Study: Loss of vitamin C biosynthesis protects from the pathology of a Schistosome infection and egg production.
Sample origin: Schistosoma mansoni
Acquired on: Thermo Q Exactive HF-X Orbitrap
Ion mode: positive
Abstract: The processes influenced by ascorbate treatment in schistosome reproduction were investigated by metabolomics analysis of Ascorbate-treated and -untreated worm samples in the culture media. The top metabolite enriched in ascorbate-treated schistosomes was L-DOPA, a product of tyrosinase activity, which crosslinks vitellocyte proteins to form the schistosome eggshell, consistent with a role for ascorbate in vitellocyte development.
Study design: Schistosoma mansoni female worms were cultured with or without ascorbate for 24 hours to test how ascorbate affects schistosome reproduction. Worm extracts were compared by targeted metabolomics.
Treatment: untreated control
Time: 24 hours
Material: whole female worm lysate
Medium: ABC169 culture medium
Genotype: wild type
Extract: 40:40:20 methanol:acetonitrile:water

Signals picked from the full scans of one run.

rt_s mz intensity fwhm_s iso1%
516 329.156 1.3e5 8 -
516 179.048 1.2e5 39 -
516 963.464 9.3e4 8 -
518 391.100 8.6e5 9 -
518 277.138 8.1e5 8 -
518 310.112 7.2e5 10 -
518 79.990 3.8e5 17 -
518 198.097 3.7e5 13 -
518 245.076 2.9e5 9 -
518 282.034 2.9e5 8 -
518 341.105 2.1e5 7 -
518 319.124 2.0e5 10 -
518 494.138 1.7e5 10 -
518 405.198 1.3e5 25 -
518 406.078 1.2e5 8 -
518 140.081 1.2e5 13 -
518 82.065 8.3e4 6 -
518 510.112 7.8e4 7 -
519 292.101 3.7e5 9 -
519 157.073 3.2e5 22 -
519 390.104 2.1e5 7 -
519 333.176 1.4e5 13 -
519 218.124 1.4e5 9 -
519 357.080 1.4e5 10 -
519 143.081 1.3e5 11 -
519 187.107 1.2e5 7 -
519 418.203 1.2e5 10 -
519 377.175 1.2e5 13 -
519 175.118 1.1e5 18 -
520 260.052 1.3e6 9 -
520 191.066 9.4e5 8 -
520 527.156 7.0e5 17 25
520 209.058 3.2e5 26 -
520 257.074 3.1e5 11 -
520 543.130 2.7e5 14 -
520 105.042 2.2e5 17 -
520 305.164 2.0e5 13 -
520 213.047 1.9e5 9 -
520 347.024 1.6e5 11 -
520 229.021 1.5e5 8 -
520 203.058 9.6e4 7 -
520 698.253 8.4e4 35 -
521 262.103 2.0e6 18 -
521 384.114 1.1e6 8 18
521 292.113 1.1e6 9 13
521 84.081 7.7e5 17 -
521 522.200 4.1e5 14 -
521 217.081 3.4e5 14 -
521 93.044 3.3e5 23 -
521 252.072 2.6e5 8 -
521 156.114 2.6e5 7 -
521 503.130 8.9e4 11 -
522 204.134 2.6e6 10 10
522 223.074 9.8e5 17 -
522 284.084 8.5e5 10 -
522 314.074 6.2e5 7 -
522 298.100 5.8e5 6 -
522 156.073 4.3e5 15 -
522 349.101 3.9e5 10 -
522 247.139 3.7e5 8 -
522 219.133 3.4e5 11 -
522 879.187 2.7e5 7 -
522 81.045 2.6e5 58 -
522 82.052 2.2e5 19 -
522 376.181 2.0e5 8 -
522 245.056 1.8e5 10 -
522 261.030 1.8e5 9 -
522 258.144 1.7e5 7 -
522 888.319 1.4e5 15 -
522 950.596 1.4e5 6 -
522 963.363 1.3e5 14 -
522 473.225 1.3e5 6 -
522 878.937 1.3e5 27 111
522 349.134 1.0e5 16 -
522 398.127 1.0e5 16 -
522 139.050 8.2e4 15 -
523 276.154 2.7e6 13 10
523 300.058 8.4e5 8 -
523 156.072 2.3e5 19 -
523 675.214 1.5e5 8 -
523 972.480 1.3e5 9 -
523 156.066 1.2e5 11 -
524 232.140 1.9e6 9 10
524 88.021 2.7e5 15 -
524 212.099 2.6e5 14 -
524 173.020 1.8e5 13 -
524 492.239 1.8e5 8 -
524 950.714 1.6e5 9 -
524 212.089 1.5e5 19 -
526 338.612 7.0e5 10 21
526 118.062 5.9e5 5 -
526 118.089 5.8e5 6 -
526 261.087 4.4e5 6 -
526 132.076 3.3e5 6 -
526 118.109 3.1e5 6 -
526 118.110 2.6e5 8 -
526 120.044 1.5e5 8 -
526 895.159 1.5e5 15 -
526 284.051 1.3e5 10 -
526 81.033 1.3e5 14 -
526 546.239 1.3e5 10 -
527 242.076 1.8e6 8 7
527 582.058 5.2e5 14 22
527 144.047 4.8e5 29 -
527 187.071 1.8e5 8 -
527 289.161 1.6e5 10 -
527 729.613 1.3e5 19 -
527 173.092 1.2e5 17 -
527 398.152 1.1e5 8 -
527 590.423 9.0e4 19 -
527 286.043 7.8e4 14 -
528 265.111 2.4e6 35 9
528 376.170 2.9e5 10 -
528 598.033 2.0e5 13 -
528 295.148 2.0e5 16 -
528 604.040 1.6e5 6 -
528 100.075 1.5e5 93 -
528 278.993 1.2e5 9 -
528 318.176 1.1e5 15 -
529 122.071 1.3e6 33 -
529 320.020 1.9e5 13 -
529 72.081 9.0e4 14 -
529 215.102 8.1e4 7 -
530 456.160 2.3e5 15 -
530 159.112 1.2e5 25 -
530 360.148 9.8e4 10 -
530 379.036 9.5e4 7 -
530 373.028 9.0e4 10 -
530 365.206 8.9e4 26 -
530 123.080 5.2e4 9 -
531 357.054 3.9e5 14 -
531 278.097 1.8e5 10 -
531 175.082 1.3e5 7 -
531 118.064 1.1e5 61 -
531 195.122 7.9e4 8 -
531 178.085 6.1e4 13 -
532 221.076 3.6e5 16 -
532 875.875 1.1e5 13 -
532 366.621 1.0e5 7 -
532 178.122 1.0e5 18 -
532 148.079 1.0e5 13 -
532 166.049 8.8e4 8 -
532 278.087 5.3e4 6 -
534 119.089 1.9e6 5 -
534 239.105 8.0e5 5 -
534 325.042 6.7e5 10 -
534 347.024 1.6e5 10 -
534 381.627 1.3e5 8 -
535 235.092 1.3e6 8 -
535 112.050 1.0e6 9 -
535 324.058 9.4e5 13 10
535 447.066 8.5e5 11 12
535 217.081 3.6e5 8 -
535 346.039 3.2e5 10 -
535 305.108 1.5e5 10 -
535 381.149 7.8e4 5 -
536 315.079 2.4e6 11 8
536 248.087 4.8e5 17 -
536 331.053 1.8e5 11 -
536 355.010 1.5e5 8 -
536 895.455 1.4e5 16 -
536 415.136 1.3e5 13 -
536 341.217 1.0e5 17 -
536 89.079 9.0e4 15 -
536 114.073 7.4e4 10 -
537 994.952 7.8e4 14 -
538 116.094 9.5e4 15 -
538 112.075 8.3e4 11 -
538 190.049 6.8e4 14 -
539 608.086 2.5e6 10 14
539 630.068 7.8e5 9 19
539 411.159 3.6e5 13 -
539 464.233 3.4e5 10 -
539 346.125 3.2e5 13 -
539 225.386 2.8e5 8 -
539 782.566 2.6e5 10 37
539 98.060 2.6e5 18 -
539 347.166 2.5e5 11 -
539 337.170 2.4e5 9 -
539 875.697 2.4e5 17 -
539 963.162 2.4e5 5 -
539 646.042 2.3e5 9 -
539 263.106 2.2e5 11 -
539 244.092 2.1e5 10 -
539 994.845 1.9e5 13 -
539 383.216 1.8e5 9 -
539 465.181 1.7e5 15 -
539 951.151 1.7e5 26 -
539 729.864 1.5e5 25 -
539 620.098 1.5e5 10 -
539 130.086 1.4e5 8 -
539 213.093 1.2e5 11 -
539 994.617 1.1e5 9 -
539 996.275 1.1e5 13 -
539 760.583 1.1e5 25 -
539 193.133 1.1e5 31 -
539 111.091 1.0e5 68 -
539 508.169 1.0e5 15 -
539 951.268 9.8e4 7 -
539 202.107 9.6e4 11 -
